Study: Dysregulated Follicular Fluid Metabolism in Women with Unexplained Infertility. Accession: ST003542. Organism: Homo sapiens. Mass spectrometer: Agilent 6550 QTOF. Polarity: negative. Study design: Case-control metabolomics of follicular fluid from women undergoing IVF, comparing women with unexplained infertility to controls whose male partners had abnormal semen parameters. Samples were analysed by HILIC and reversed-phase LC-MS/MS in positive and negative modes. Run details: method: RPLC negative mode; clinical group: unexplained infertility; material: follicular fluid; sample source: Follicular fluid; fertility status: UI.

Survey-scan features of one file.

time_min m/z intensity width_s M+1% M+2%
7.52 695.0217 5.2e2 18 - -
7.52 311.2191 4.4e2 14 - -
7.56 374.9911 2.8e3 177 - -
7.56 366.9886 2.3e3 63 - -
7.56 298.9928 2.2e3 76 - -
7.56 316.9900 2.1e3 28 - -
7.56 559.0125 1.9e3 52 - -
7.56 633.0193 1.6e3 33 - -
7.56 300.9957 1.6e3 16 - -
7.56 683.0142 7.1e2 21 - -
7.56 570.0173 7.1e2 17 - -
7.56 508.2639 5.7e2 16 - -
7.56 437.9980 4.9e2 16 - -
7.60 278.9881 1.7e3 56 - -
7.60 506.2639 1.2e3 26 - -
7.60 717.0220 5.6e2 11 - -
7.60 463.9976 5.4e2 25 - -
7.60 104.9954 5.2e2 17 - -
7.60 502.0145 4.8e2 20 - -
7.62 340.9897 2.6e3 150 - -
7.62 376.9922 2.2e3 132 - -
7.62 306.9941 1.8e3 9 - -
7.62 218.9902 1.5e3 56 - -
7.62 432.0083 1.2e3 35 - -
7.62 212.9945 9.1e2 38 - -
7.62 711.0285 6.8e2 44 - -
7.62 538.0171 5.8e2 17 - -
7.62 489.2403 5.3e2 22 - -
7.62 459.9970 4.9e2 12 - -
7.62 444.0043 4.3e2 16 - -
7.63 394.9942 2.3e3 89 - -
7.63 281.0014 1.3e3 18 - -
7.63 399.2159 1.0e3 27 - -
7.63 173.8396 9.0e2 34 - -
7.63 723.0346 6.6e2 30 - -
7.67 361.2365 1.7e3 29 - -
7.67 134.8657 1.2e3 15 - -
7.67 160.9151 9.6e2 11 - -
7.67 566.0118 5.6e2 26 - -
7.67 470.0038 5.1e2 14 - -
7.71 420.9970 2.4e3 171 - -
7.71 498.2866 1.8e3 25 - -
7.71 631.0201 1.6e3 23 - -
7.71 310.9912 1.5e3 63 - -
7.71 250.9907 1.1e3 9 - -
7.71 685.0185 8.9e2 18 - -
7.71 534.0038 6.1e2 27 - -
7.71 488.0056 5.6e2 9 - -
7.71 264.7805 5.4e2 27 - -
7.76 378.9903 2.7e3 95 - -
7.76 404.9925 2.7e3 77 - -
7.76 340.9863 2.6e3 23 - -
7.76 591.0142 2.3e3 43 - -
7.76 318.9946 1.9e3 34 - -
7.76 272.9954 1.6e3 46 - -
7.76 270.9810 1.5e3 32 - -
7.78 176.8344 2.4e3 195 - -
7.78 268.9920 1.5e3 36 - -
7.78 432.0027 1.0e3 51 - -
7.78 206.9967 1.0e3 15 - -
7.78 173.0029 8.8e2 26 - -
7.78 471.9966 5.3e2 18 - -
7.78 562.0070 5.0e2 19 - -
7.78 484.0068 4.9e2 32 - -
7.78 526.0146 4.5e2 10 - -
7.79 414.9938 2.3e3 133 - -
7.79 338.9927 1.8e3 52 - -
7.79 659.0153 1.5e3 36 - -
7.79 234.9973 1.1e3 36 - -
7.79 371.1727 9.6e2 46 - -
7.79 705.0133 7.9e2 14 - -
7.79 494.0081 5.9e2 10 - -
7.79 437.9995 5.5e2 16 - -
7.79 414.0021 4.9e2 12 - -
7.83 422.9973 2.6e3 210 - -
7.83 354.9899 2.5e3 213 - -
7.83 356.9924 2.4e3 143 - -
7.83 382.9958 2.0e3 135 - -
7.83 315.2510 1.7e3 28 - -
7.83 224.9958 1.3e3 12 - -
7.83 243.1942 9.4e2 22 - -
7.83 168.9883 9.4e2 11 - -
7.83 126.9031 6.2e2 40 - -
7.87 500.9998 2.5e3 35 - -
7.87 262.9984 1.3e3 19 - -
7.87 185.0015 7.1e2 25 - -
7.87 550.0128 5.5e2 14 - -
7.90 386.9922 2.6e3 187 - -
7.90 304.9905 2.1e3 13 - -
7.90 312.9956 1.5e3 50 - -
7.90 274.9932 1.3e3 75 - -
7.90 208.9875 1.1e3 16 - -
7.90 753.0271 6.8e2 19 - -
7.90 570.0228 6.6e2 48 - -
7.90 536.0045 6.4e2 15 - -
7.90 602.0189 5.7e2 16 - -
7.92 458.9969 2.6e3 142 - -
7.92 328.9876 2.2e3 163 - -
7.92 657.0146 1.6e3 20 - -
7.92 202.9929 1.3e3 149 - -
7.92 186.9919 9.3e2 15 - -
7.92 423.2131 7.0e2 21 - -
7.92 405.2875 6.3e2 17 - -
7.92 562.0158 5.7e2 17 - -
7.92 568.0054 5.1e2 13 - -
7.93 298.9958 2.0e3 22 - -
7.93 292.9879 1.9e3 58 - -
7.93 693.0194 1.1e3 37 - -
7.93 285.2221 6.9e2 18 - -
7.93 195.0043 5.6e2 16 - -
7.97 129.8915 1.5e3 222 - -
7.97 262.9951 1.2e3 16 - -
7.97 520.0088 5.2e2 11 - -
8.01 446.9983 2.7e3 81 - -
8.01 322.9932 2.3e3 140 - -
8.01 256.9837 1.4e3 30 - -
8.01 162.9991 1.3e3 149 - -
8.01 158.8922 9.6e2 107 - -
8.01 363.2503 9.3e2 19 - -
8.01 140.9165 7.2e2 42 - -
8.01 411.1821 6.5e2 27 - -
8.01 600.0200 6.5e2 8 - -
8.05 449.2534 2.1e3 30 - -
8.05 244.9856 1.5e3 29 - -
8.05 134.8654 1.2e3 9 - -
8.05 269.2108 1.1e3 38 - -
8.05 258.9806 9.6e2 20 - -
8.05 717.0205 8.8e2 18 - -
8.05 118.0287 8.7e2 46 - -
8.05 160.9152 7.5e2 13 - -
8.05 586.0150 6.6e2 31 - -
8.05 451.9996 6.2e2 32 - -
8.05 164.9263 5.2e2 19 - -
8.09 559.0063 2.7e3 105 - -
8.09 282.9820 2.0e3 12 - -
8.09 352.9887 1.9e3 62 - -
8.09 564.0037 8.7e2 21 - -
8.09 620.0205 6.7e2 23 - -
8.09 548.0066 6.2e2 13 - -
8.09 435.9994 5.9e2 18 - -
8.10 290.9898 2.0e3 51 - -
8.10 182.9875 1.4e3 80 - -
8.10 282.9998 1.3e3 17 - -
8.10 307.1562 9.8e2 40 - -
8.10 488.0023 5.6e2 19 - -
8.12 446.9942 2.6e3 101 - -
8.12 304.9875 2.6e3 152 - -
8.12 538.9993 2.6e3 260 - -
8.12 342.9857 2.1e3 17 - -
8.12 429.2995 8.7e2 13 - -
8.12 534.0010 6.0e2 11 - -
8.16 577.0119 2.6e3 53 - -
8.16 338.9894 1.8e3 16 - -
8.16 206.9912 1.1e3 24 - -
8.16 530.0026 6.8e2 9 - -
8.16 580.0157 6.3e2 20 - -
8.16 468.0009 5.2e2 10 - -
8.19 249.1479 1.2e3 43 - -
8.19 347.2204 7.3e2 18 - -
8.19 500.0055 5.2e2 18 - -
8.22 497.0021 2.6e3 258 - -
8.22 394.9911 2.3e3 76 - -
8.22 641.0194 2.2e3 54 - -
8.22 512.2961 1.7e3 33 43 -
8.22 256.9878 1.3e3 46 - -
8.22 212.9986 1.3e3 24 - -
8.22 365.2664 1.3e3 25 - -
8.22 144.9900 7.2e2 38 - -
8.22 598.0067 6.7e2 18 - -
8.22 249.1842 5.2e2 18 - -
8.27 442.9965 2.8e3 23 - -
8.27 478.9989 2.8e3 274 - -
8.27 376.9891 2.1e3 19 - -
8.27 560.2273 1.6e3 36 - -
8.27 214.9923 1.5e3 107 - -
8.27 579.2724 1.1e3 18 - -
8.27 450.2584 1.0e3 42 - -
8.27 144.9923 8.8e2 17 - -
8.27 543.2935 7.3e2 32 - -
8.27 491.9970 5.8e2 11 - -
8.31 591.0088 2.8e3 190 - -
8.31 240.9902 1.9e3 144 - -
8.31 496.3000 1.9e3 30 - -
8.31 320.9912 1.5e3 115 - -
8.31 164.9949 1.1e3 94 - -
8.31 188.9980 1.0e3 16 - -
8.31 562.2225 9.5e2 25 - -
8.31 602.0276 9.2e2 30 - -
8.31 302.9299 6.1e2 13 - -
8.34 561.0068 2.6e3 295 - -
8.34 294.9890 1.5e3 92 - -
8.34 152.8811 1.2e3 18 - -
8.34 574.3247 1.0e3 18 - -
8.40 295.2258 2.8e3 36 - -
8.40 627.0150 2.6e3 140 - -
8.40 576.2824 2.2e3 30 - -
8.40 586.2425 2.1e3 24 - -
8.40 553.2866 1.1e3 18 - -
8.40 323.1046 1.1e3 35 - -
8.47 609.0150 2.6e3 136 - -
